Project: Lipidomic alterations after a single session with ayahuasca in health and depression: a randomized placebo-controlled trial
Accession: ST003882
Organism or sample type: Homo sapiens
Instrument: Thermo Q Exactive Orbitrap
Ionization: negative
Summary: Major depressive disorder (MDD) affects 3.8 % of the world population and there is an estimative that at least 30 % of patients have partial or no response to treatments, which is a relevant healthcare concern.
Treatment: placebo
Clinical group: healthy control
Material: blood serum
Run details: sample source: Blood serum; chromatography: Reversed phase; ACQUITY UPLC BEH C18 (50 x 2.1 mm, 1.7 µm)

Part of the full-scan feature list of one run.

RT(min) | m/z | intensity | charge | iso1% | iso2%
12.91 | 383.3167 | 1.8e5 | - | - | -
12.91 | 297.1708 | 1.7e5 | - | - | -
12.91 | 166.0873 | 1.6e5 | - | - | -
12.91 | 361.9895 | 1.6e5 | - | - | -
12.92 | 222.9519 | 4.3e5 | - | - | -
12.92 | 206.9745 | 4.0e5 | - | - | -
12.92 | 108.9965 | 3.0e5 | - | - | -
12.92 | 343.0369 | 2.7e5 | - | - | -
12.92 | 357.1322 | 2.1e5 | - | - | -
12.92 | 425.2761 | 1.9e5 | - | - | -
12.93 | 243.1964 | 1.5e5 | - | - | -
12.94 | 173.8856 | 3.4e5 | - | - | -
12.94 | 339.1577 | 2.6e5 | - | - | -
12.94 | 455.2056 | 2.2e5 | - | - | -
12.94 | 363.1218 | 2.1e5 | - | - | -
12.94 | 286.9690 | 1.9e5 | - | - | -
12.95 | 144.8696 | 2.5e5 | - | - | -
12.95 | 355.1528 | 2.3e5 | - | - | -
12.95 | 325.1059 | 2.2e5 | - | - | -
12.95 | 182.9500 | 2.2e5 | - | - | -
12.95 | 275.1136 | 1.8e5 | - | - | -
12.95 | 496.2396 | 1.8e5 | - | - | -
12.95 | 435.2153 | 1.8e5 | - | - | -
12.95 | 337.1061 | 1.7e5 | - | - | -
12.95 | 503.2863 | 1.7e5 | - | - | -
12.95 | 367.1345 | 1.5e5 | - | - | -
12.97 | 410.1624 | 3.7e5 | - | - | -
12.97 | 293.0799 | 3.2e5 | - | - | -
12.97 | 255.0877 | 2.5e5 | - | - | -
12.97 | 327.2177 | 2.2e5 | - | - | -
12.97 | 311.1498 | 2.1e5 | - | - | -
12.97 | 157.9081 | 2.0e5 | - | - | -
12.97 | 149.0607 | 1.9e5 | - | - | -
12.97 | 328.1682 | 1.7e5 | - | - | -
12.97 | 549.5246 | 1.7e5 | - | - | -
12.98 | 279.1005 | 3.0e5 | - | - | -
12.98 | 197.0819 | 2.4e5 | - | - | -
12.98 | 259.0823 | 2.3e5 | - | - | -
12.98 | 323.0905 | 2.1e5 | - | - | -
12.98 | 425.1947 | 1.9e5 | - | - | -
12.98 | 315.2541 | 1.5e5 | - | - | -
12.99 | 383.1435 | 3.8e5 | - | - | -
12.99 | 433.2079 | 2.4e5 | - | - | -
12.99 | 155.9111 | 2.4e5 | - | - | -
12.99 | 379.1885 | 2.2e5 | - | - | -
12.99 | 411.2150 | 2.2e5 | - | - | -
12.99 | 434.2031 | 2.0e5 | - | - | -
12.99 | 357.2285 | 2.0e5 | - | - | -
12.99 | 267.1236 | 1.8e5 | - | - | -
12.99 | 377.1731 | 1.7e5 | - | - | -
12.99 | 321.1556 | 1.7e5 | - | - | -
13.00 | 309.1111 | 3.8e5 | - | - | -
13.00 | 397.1618 | 3.7e5 | - | - | -
13.00 | 511.3303 | 2.6e5 | - | - | -
13.00 | 449.1949 | 2.3e5 | - | - | -
13.00 | 498.1705 | 1.8e5 | - | - | -
13.00 | 291.1449 | 1.6e5 | - | - | -
13.01 | 339.1214 | 2.4e5 | - | - | -
13.01 | 397.1999 | 2.3e5 | - | - | -
13.01 | 126.9050 | 2.3e5 | - | - | -
13.01 | 179.9556 | 2.3e5 | - | - | -
13.01 | 200.9046 | 2.1e5 | - | - | -
13.01 | 459.9698 | 1.6e5 | - | - | -
13.03 | 519.1490 | 3.3e5 | - | - | -
13.03 | 337.1422 | 3.1e5 | - | - | -
13.03 | 509.2522 | 2.9e5 | - | - | -
13.03 | 277.9361 | 2.7e5 | - | - | -
13.03 | 229.1807 | 2.4e5 | - | - | -
13.03 | 415.1740 | 2.2e5 | - | - | -
13.03 | 355.1117 | 2.0e5 | - | - | -
13.03 | 253.1076 | 2.0e5 | - | - | -
13.03 | 397.3323 | 1.9e5 | - | - | -
13.03 | 684.5968 | 1.5e5 | - | - | -
13.04 | 395.1837 | 2.9e5 | - | - | -
13.04 | 230.9147 | 2.6e5 | - | - | -
13.04 | 367.2853 | 2.1e5 | - | - | -
13.04 | 317.1240 | 1.6e5 | - | - | -
13.05 | 353.1735 | 2.2e5 | - | - | -
13.05 | 335.2358 | 1.9e5 | - | - | -
13.05 | 469.2213 | 1.7e5 | - | - | -
13.05 | 439.2103 | 1.7e5 | - | - | -
13.05 | 508.2397 | 1.5e5 | - | - | -
13.06 | 202.0295 | 3.0e5 | - | - | -
13.06 | 253.0848 | 2.2e5 | - | - | -
13.06 | 399.2027 | 2.1e5 | - | - | -
13.06 | 369.1684 | 1.8e5 | - | - | -
13.06 | 381.2046 | 1.7e5 | - | - | -
13.06 | 182.9887 | 1.6e5 | - | - | -
13.07 | 173.0041 | 4.1e5 | - | - | -
13.07 | 197.9302 | 4.1e5 | - | - | -
13.07 | 451.2107 | 4.0e5 | - | - | -
13.07 | 618.2983 | 3.9e5 | 1 | 54 | -
13.07 | 125.0431 | 3.2e5 | - | - | -
13.07 | 445.2576 | 2.2e5 | - | - | -
13.07 | 387.1661 | 2.2e5 | - | - | -
13.07 | 101.0608 | 2.1e5 | - | - | -
13.07 | 525.2470 | 1.9e5 | - | - | -
13.07 | 275.1137 | 1.9e5 | - | - | -
13.07 | 116.9209 | 1.9e5 | - | - | -
13.07 | 407.1475 | 1.6e5 | - | - | -
13.09 | 425.0532 | 2.2e5 | - | - | -
13.09 | 503.2861 | 2.0e5 | - | - | -
13.09 | 367.2616 | 2.0e5 | - | - | -
13.10 | 489.2479 | 3.6e5 | - | - | -
13.10 | 492.2451 | 1.7e5 | - | - | -
13.10 | 206.9946 | 1.5e5 | - | - | -
13.11 | 379.2516 | 1.7e5 | - | - | -
13.12 | 130.9921 | 4.6e5 | - | - | -
13.12 | 541.3229 | 4.0e5 | - | - | -
13.12 | 323.0211 | 3.3e5 | - | - | -
13.12 | 323.2207 | 2.4e5 | - | - | -
13.12 | 687.5724 | 2.2e5 | - | - | -
13.12 | 269.1029 | 2.1e5 | - | - | -
13.12 | 325.2010 | 2.0e5 | - | - | -
13.12 | 309.2048 | 1.9e5 | - | - | -
13.12 | 299.1136 | 1.9e5 | - | - | -
13.13 | 301.1294 | 4.2e5 | - | - | -
13.13 | 141.0111 | 4.0e5 | - | - | -
13.13 | 100.9336 | 3.8e5 | - | - | -
13.13 | 359.9393 | 3.4e5 | - | - | -
13.13 | 313.1296 | 2.4e5 | - | - | -
13.13 | 125.0608 | 2.4e5 | - | - | -
13.13 | 403.2700 | 1.7e5 | - | - | -
13.15 | 380.0326 | 4.4e5 | - | - | -
13.15 | 159.9755 | 2.6e5 | - | - | -
13.15 | 447.2238 | 2.5e5 | - | - | -
13.15 | 287.1865 | 2.0e5 | - | - | -
13.16 | 468.3086 | 4.0e5 | - | - | -
13.16 | 414.9232 | 3.7e5 | - | - | -
13.16 | 416.9203 | 3.3e5 | - | - | -
13.16 | 241.0712 | 3.1e5 | - | - | -
13.16 | 117.0558 | 2.5e5 | - | - | -
13.16 | 203.0926 | 2.4e5 | - | - | -
13.16 | 264.1607 | 2.2e5 | - | - | -
13.16 | 365.9560 | 2.2e5 | - | - | -
13.16 | 135.0452 | 2.1e5 | - | - | -
13.16 | 616.3264 | 1.9e5 | - | - | -
13.17 | 332.9203 | 4.5e5 | - | - | -
13.17 | 204.9937 | 4.2e5 | - | - | -
13.17 | 354.0139 | 2.7e5 | - | - | -
13.17 | 225.0380 | 2.4e5 | - | - | -
13.17 | 487.2905 | 2.0e5 | - | - | -
13.18 | 225.9945 | 3.9e5 | - | - | -
13.18 | 475.2544 | 2.3e5 | - | - | -
13.18 | 373.2231 | 2.0e5 | - | - | -
13.19 | 338.9370 | 3.4e5 | - | - | -
13.19 | 187.0612 | 3.4e5 | - | - | -
13.19 | 243.0873 | 3.2e5 | - | - | -
13.19 | 364.9788 | 2.8e5 | - | - | -
13.19 | 472.0036 | 2.2e5 | - | - | -
13.19 | 357.2286 | 2.0e5 | - | - | -
13.19 | 399.2388 | 1.9e5 | - | - | -
13.19 | 355.1764 | 1.9e5 | - | - | -
13.20 | 441.9423 | 3.7e5 | - | - | -
13.20 | 141.0532 | 3.1e5 | - | - | -
13.20 | 543.2836 | 3.0e5 | - | - | -
13.20 | 496.9266 | 2.8e5 | - | - | -
13.20 | 327.1449 | 2.6e5 | - | - | -
13.20 | 241.0565 | 2.5e5 | - | - | -
13.20 | 253.1440 | 2.2e5 | - | - | -
13.20 | 141.0921 | 1.6e5 | - | - | -
13.22 | 198.9755 | 4.4e5 | - | - | -
13.22 | 547.9897 | 3.1e5 | - | - | -
13.22 | 307.9977 | 2.7e5 | - | - | -
13.22 | 523.9453 | 2.1e5 | - | - | -
13.22 | 283.1550 | 2.1e5 | - | - | -
13.22 | 445.2438 | 1.8e5 | - | - | -
13.22 | 376.1956 | 1.7e5 | - | - | -
13.22 | 189.9797 | 1.7e5 | - | - | -
13.23 | 390.0008 | 4.5e5 | - | - | -
13.23 | 493.3386 | 4.4e5 | - | - | -
13.23 | 361.2233 | 2.9e5 | - | - | -
13.23 | 297.0080 | 2.7e5 | - | - | -
13.23 | 140.9719 | 2.4e5 | - | - | -
13.23 | 670.5739 | 2.4e5 | - | - | -
13.23 | 257.2123 | 2.3e5 | - | - | -
13.23 | 297.1344 | 2.2e5 | - | - | -
13.23 | 379.1975 | 2.1e5 | - | - | -
13.23 | 345.1919 | 2.0e5 | - | - | -
13.23 | 937.8965 | 1.9e5 | - | - | -
13.23 | 419.2648 | 1.8e5 | - | - | -
13.24 | 306.0265 | 4.2e5 | - | - | -
13.24 | 345.2281 | 1.9e5 | - | - | -
13.25 | 709.0217 | 3.9e5 | - | - | -
13.25 | 334.9173 | 2.8e5 | - | - | -
13.25 | 684.5973 | 2.4e5 | - | - | -
13.26 | 239.0537 | 4.5e5 | - | - | -
13.26 | 615.3240 | 3.4e5 | - | - | -
13.26 | 203.0093 | 3.1e5 | - | - | -
13.26 | 522.9683 | 3.1e5 | - | - | -
13.26 | 623.9754 | 2.9e5 | - | - | -
13.26 | 742.5394 | 2.3e5 | - | - | -
13.26 | 255.0485 | 1.9e5 | - | - | -
13.26 | 251.0534 | 1.6e5 | - | - | -
13.28 | 376.9539 | 3.5e5 | - | - | -
13.28 | 551.0322 | 3.3e5 | - | - | -
13.28 | 547.3116 | 3.1e5 | - | - | -
13.28 | 473.2392 | 3.0e5 | - | - | -
13.28 | 257.0520 | 2.8e5 | - | - | -
13.28 | 150.0560 | 2.4e5 | - | - | -
13.28 | 227.1653 | 2.4e5 | - | - | -
13.28 | 244.0438 | 2.1e5 | - | - | -
13.28 | 319.0338 | 2.0e5 | - | - | -
13.29 | 750.5446 | 4.4e5 | 1 | 47 | -
13.29 | 258.9842 | 4.4e5 | - | - | -
13.29 | 287.0446 | 4.2e5 | - | - | -
13.29 | 208.9347 | 3.9e5 | - | - | -
13.29 | 274.9716 | 3.7e5 | - | - | -
13.29 | 602.9738 | 3.5e5 | - | - | -
13.29 | 678.9573 | 2.9e5 | - | - | -
13.29 | 199.0611 | 2.8e5 | - | - | -
13.29 | 396.9308 | 2.7e5 | - | - | -
13.29 | 429.2494 | 2.2e5 | - | - | -
13.29 | 479.3227 | 1.9e5 | - | - | -
13.29 | 516.9517 | 1.9e5 | - | - | -
13.29 | 439.9715 | 1.7e5 | - | - | -
13.30 | 209.0043 | 4.0e5 | - | - | -
13.30 | 358.9464 | 3.7e5 | - | - | -
13.30 | 169.0506 | 3.6e5 | - | - | -
13.30 | 385.0020 | 3.4e5 | - | - | -
13.30 | 286.0032 | 2.8e5 | - | - | -
13.30 | 491.2455 | 2.4e5 | - | - | -
13.30 | 127.9966 | 2.1e5 | - | - | -
13.30 | 437.0269 | 1.7e5 | - | - | -
13.31 | 342.9490 | 4.3e5 | - | - | -
13.31 | 209.0671 | 3.9e5 | - | - | -
13.31 | 818.5911 | 2.9e5 | - | - | -
13.31 | 315.0399 | 2.5e5 | - | - | -
13.31 | 314.9279 | 2.5e5 | - | - | -
13.31 | 418.9688 | 2.2e5 | - | - | -
13.31 | 455.0137 | 2.1e5 | - | - | -
13.32 | 443.0454 | 3.2e5 | - | - | -
13.32 | 357.9680 | 3.1e5 | - | - | -
13.32 | 402.9974 | 2.9e5 | - | - | -
13.32 | 361.9896 | 2.7e5 | - | - | -
13.32 | 303.0399 | 2.7e5 | - | - | -
13.32 | 412.8958 | 2.3e5 | - | - | -
13.32 | 395.9824 | 2.2e5 | - | - | -
13.32 | 352.9780 | 2.1e5 | - | - | -
13.33 | 141.0123 | 4.3e5 | - | - | -
13.33 | 216.9188 | 3.8e5 | - | - | -
13.33 | 178.9430 | 3.6e5 | - | - | -
13.33 | 198.1134 | 2.6e5 | - | - | -
13.33 | 250.9815 | 2.6e5 | - | - | -
13.33 | 197.0821 | 2.4e5 | - | - | -
13.33 | 122.0612 | 2.4e5 | - | - | -
13.33 | 140.9725 | 2.1e5 | - | - | -
13.33 | 203.0927 | 1.6e5 | - | - | -
13.35 | 318.9953 | 4.3e5 | - | - | -
13.35 | 213.0769 | 3.4e5 | - | - | -
13.35 | 149.0094 | 2.7e5 | - | - | -
13.35 | 592.9197 | 2.6e5 | - | - | -
13.35 | 264.9464 | 2.1e5 | - | - | -
13.35 | 369.9680 | 2.1e5 | - | - | -
13.36 | 309.0318 | 4.5e5 | - | - | -
13.36 | 424.9523 | 3.2e5 | - | - | -
13.36 | 129.9757 | 2.9e5 | - | - | -
13.36 | 205.9619 | 2.7e5 | - | - | -
13.36 | 412.9500 | 2.5e5 | - | - | -
13.36 | 560.9885 | 2.4e5 | - | - | -
13.36 | 243.1601 | 2.2e5 | - | - | -
13.36 | 173.9574 | 2.2e5 | - | - | -
13.37 | 510.9179 | 3.4e5 | - | - | -
13.37 | 462.9689 | 3.4e5 | - | - | -
13.37 | 183.0330 | 3.1e5 | - | - | -
13.37 | 389.0766 | 3.1e5 | - | - | -
13.37 | 220.9809 | 2.7e5 | - | - | -
13.37 | 232.9787 | 2.5e5 | - | - | -
13.37 | 592.9696 | 2.5e5 | - | - | -
13.37 | 406.2886 | 2.1e5 | - | - | -
13.37 | 390.9144 | 1.7e5 | - | - | -
13.38 | 670.5741 | 4.4e5 | - | - | -
13.38 | 483.0017 | 3.6e5 | - | - | -
13.38 | 206.9803 | 3.5e5 | - | - | -
13.38 | 386.9828 | 3.2e5 | - | - | -
13.38 | 260.9461 | 2.8e5 | - | - | -
13.38 | 225.1134 | 2.1e5 | - | - | -
13.38 | 454.9409 | 2.1e5 | - | - | -
13.38 | 180.9401 | 1.6e5 | - | - | -
13.40 | 688.9883 | 4.3e5 | - | - | -
13.40 | 519.0313 | 3.8e5 | - | - | -
13.40 | 613.0023 | 3.4e5 | - | - | -
13.40 | 351.0161 | 2.8e5 | - | - | -
13.40 | 508.9368 | 2.2e5 | - | - | -
13.40 | 704.0071 | 1.9e5 | - | - | -
13.41 | 541.9729 | 4.5e5 | - | - | -
13.41 | 336.9664 | 3.7e5 | - | - | -
13.41 | 498.9658 | 3.4e5 | - | - | -
13.41 | 580.9693 | 3.4e5 | - | - | -
13.41 | 401.9996 | 3.1e5 | - | - | -
13.41 | 197.9630 | 2.9e5 | - | - | -
13.41 | 832.9122 | 2.6e5 | - | - | -
13.41 | 785.0069 | 2.6e5 | - | - | -
13.41 | 336.9318 | 2.3e5 | - | - | -
13.41 | 196.9515 | 2.1e5 | - | - | -
13.41 | 389.2179 | 2.1e5 | - | - | -
13.41 | 177.9819 | 2.0e5 | - | - | -
13.41 | 353.1372 | 1.9e5 | - | - | -
13.42 | 380.0049 | 2.9e5 | - | - | -
13.42 | 542.9916 | 2.8e5 | - | - | -
13.42 | 617.9583 | 2.7e5 | - | - | -
13.42 | 836.9386 | 2.5e5 | - | - | -
13.42 | 433.0192 | 2.1e5 | - | - | -
13.43 | 750.9087 | 3.2e5 | - | - | -
13.43 | 452.9402 | 2.3e5 | - | - | -
13.43 | 576.9481 | 2.0e5 | - | - | -
13.43 | 172.1423 | 1.8e5 | - | - | -
13.43 | 260.9815 | 1.8e5 | - | - | -
13.44 | 416.9738 | 4.6e5 | - | - | -
13.44 | 427.0021 | 4.5e5 | - | - | -
13.44 | 276.9311 | 3.7e5 | - | - | -
13.44 | 285.9940 | 3.2e5 | - | - | -
13.44 | 345.0343 | 2.9e5 | - | - | -
13.44 | 188.9718 | 2.8e5 | - | - | -
13.44 | 636.9743 | 2.6e5 | - | - | -
13.44 | 764.9745 | 2.5e5 | - | - | -
13.46 | 738.9604 | 4.5e5 | - | - | -
13.46 | 732.9418 | 4.4e5 | - | - | -
13.46 | 376.9871 | 4.2e5 | - | - | -
13.46 | 193.9619 | 4.1e5 | - | - | -
13.46 | 221.9993 | 4.0e5 | - | - | -
13.46 | 618.9774 | 4.0e5 | - | - | -
13.46 | 748.9194 | 3.6e5 | - | - | -
13.46 | 217.0200 | 3.5e5 | - | - | -
13.46 | 502.9886 | 3.3e5 | - | - | -
13.46 | 584.9906 | 2.8e5 | - | - | -
13.46 | 352.9178 | 2.6e5 | - | - | -
13.47 | 344.0384 | 4.6e5 | - | - | -
13.47 | 552.9701 | 4.0e5 | - | - | -
13.47 | 590.9388 | 3.5e5 | - | - | -
13.47 | 492.9609 | 3.0e5 | - | - | -
13.47 | 912.9243 | 2.6e5 | - | - | -
13.47 | 550.2501 | 2.2e5 | - | - | -
13.47 | 756.9286 | 2.0e5 | - | - | -
13.47 | 351.9510 | 1.7e5 | - | - | -
13.48 | 234.9756 | 3.9e5 | - | - | -
13.48 | 610.9953 | 3.8e5 | - | - | -
13.48 | 219.9990 | 3.6e5 | - | - | -
13.48 | 601.0054 | 3.4e5 | - | - | -
13.48 | 503.0243 | 2.5e5 | - | - | -
13.48 | 421.0513 | 2.2e5 | - | - | -
13.48 | 478.2301 | 1.6e5 | - | - | -
13.48 | 501.2704 | 1.4e5 | - | - | -
13.49 | 314.9802 | 4.6e5 | - | - | -
13.49 | 814.9447 | 4.4e5 | - | - | -
13.49 | 145.0869 | 2.2e5 | - | - | -
13.49 | 422.9348 | 2.1e5 | - | - | -
13.49 | 520.9972 | 2.1e5 | - | - | -
13.49 | 382.9819 | 1.8e5 | - | - | -
13.50 | 189.9794 | 3.7e5 | - | - | -
13.50 | 552.2663 | 3.6e5 | - | - | -
13.50 | 363.0075 | 3.5e5 | - | - | -
13.50 | 425.0404 | 3.1e5 | - | - | -
13.50 | 331.1763 | 2.9e5 | - | - | -
13.50 | 541.0019 | 2.8e5 | - | - | -
13.50 | 630.9582 | 2.7e5 | - | - | -
13.50 | 375.2388 | 2.7e5 | - | - | -
13.50 | 583.0294 | 2.5e5 | - | - | -
13.50 | 194.9279 | 1.8e5 | - | - | -
13.52 | 502.0282 | 2.7e5 | - | - | -
13.52 | 371.2073 | 2.7e5 | - | - | -
13.52 | 457.2806 | 1.7e5 | - | - | -
13.52 | 491.2481 | 1.7e5 | - | - | -
13.53 | 854.9765 | 4.3e5 | 1 | 56 | -
13.53 | 157.0355 | 4.0e5 | - | - | -
13.53 | 125.0971 | 2.6e5 | - | - | -
13.53 | 159.1025 | 2.5e5 | - | - | -
13.53 | 467.2051 | 2.5e5 | - | - | -
13.54 | 445.2441 | 3.0e5 | - | - | -
13.54 | 343.1760 | 2.7e5 | - | - | -
13.54 | 259.1550 | 2.4e5 | - | - | -
13.54 | 449.0973 | 2.0e5 | - | - | -
13.54 | 373.2230 | 1.7e5 | - | - | -
13.54 | 547.3128 | 1.6e5 | - | - | -
13.54 | 327.1448 | 1.4e5 | - | - | -
13.54 | 534.2547 | 1.3e5 | - | - | -
13.55 | 763.0130 | 2.5e5 | - | - | -
13.55 | 379.9886 | 1.9e5 | - | - | -
13.55 | 838.9986 | 1.9e5 | - | - | -
13.55 | 480.2089 | 1.6e5 | - | - | -
13.55 | 379.1976 | 1.6e5 | - | - | -
13.55 | 515.3223 | 1.6e5 | - | - | -
13.56 | 751.5680 | 4.0e5 | - | - | -
13.56 | 389.1816 | 2.8e5 | - | - | -
13.56 | 451.2106 | 2.7e5 | - | - | -
13.56 | 450.1983 | 2.7e5 | - | - | -
13.56 | 712.9604 | 2.6e5 | - | - | -
13.56 | 433.2443 | 2.4e5 | - | - | -
13.56 | 517.3011 | 2.4e5 | - | - | -
13.56 | 461.2394 | 2.3e5 | - | - | -
13.56 | 333.1920 | 2.3e5 | - | - | -
13.56 | 531.3170 | 2.3e5 | - | - | -
13.56 | 185.0277 | 2.2e5 | - | - | -
13.56 | 409.1632 | 2.2e5 | - | - | -
13.56 | 508.3561 | 2.2e5 | - | - | -
13.56 | 566.2819 | 2.2e5 | - | - | -
13.56 | 489.2703 | 2.2e5 | - | - | -
13.56 | 519.2804 | 2.1e5 | - | - | -
13.56 | 333.1553 | 2.0e5 | - | - | -
13.56 | 417.2493 | 2.0e5 | - | - | -
